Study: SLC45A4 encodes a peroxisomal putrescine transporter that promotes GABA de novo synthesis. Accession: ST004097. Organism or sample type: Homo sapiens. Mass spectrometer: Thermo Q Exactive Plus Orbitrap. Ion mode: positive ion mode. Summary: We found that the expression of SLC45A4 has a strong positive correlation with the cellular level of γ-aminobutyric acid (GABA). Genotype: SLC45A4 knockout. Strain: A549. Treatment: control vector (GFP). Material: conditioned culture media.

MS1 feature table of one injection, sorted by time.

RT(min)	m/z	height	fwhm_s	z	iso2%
18.00	488.395	2.3e5	9	1	-
18.00	493.350	5.0e4	4	-	-
18.00	441.298	1.6e5	8	1	-
18.00	365.136	1.4e5	101	-	-
18.00	198.149	9.5e4	168	-	-
18.00	477.369	7.2e4	8	-	-
18.00	123.092	4.5e4	36	-	-
18.02	184.133	5.7e4	359	-	-
18.02	206.129	3.9e4	10	-	-
18.02	154.123	7.2e4	62	-	-
18.03	186.953	4.1e4	68	-	-
18.05	130.123	4.4e4	175	-	-
18.05	143.082	3.9e4	10	-	-
18.05	159.113	4.2e4	44	-	-
18.06	180.102	8.4e4	259	-	-
18.07	425.363	3.9e4	6	-	-
18.07	150.113	3.9e4	10	-	-
18.08	261.110	1.9e5	73	-	-
18.08	469.329	6.2e4	8	-	-
18.08	447.347	1.9e5	8	1	-
18.08	180.159	4.2e4	13	-	-
18.11	225.196	4.2e4	198	-	-
18.12	162.091	4.1e4	38	-	-
18.14	244.264	8.4e4	23	-	-
18.14	358.208	4.9e4	9	-	-
18.14	163.983	4.8e4	61	-	-
18.15	174.149	5.5e4	151	-	-
18.18	202.180	1.7e5	168	-	-
18.18	337.105	1.6e5	109	-	-
18.18	156.138	1.5e5	159	-	-
18.19	219.174	5.9e4	27	-	-
18.20	299.110	1.0e5	92	-	-
18.20	269.979	4.0e4	38	-	-
18.20	214.253	4.9e4	22	-	-
18.22	200.201	6.3e4	39	-	-
18.27	490.426	4.1e4	8	-	-
18.33	610.184	7.0e4	10	-	-
18.34	368.425	8.0e4	23	-	-
18.35	664.457	6.2e4	10	-	-
18.37	384.207	2.0e5	98	-	-
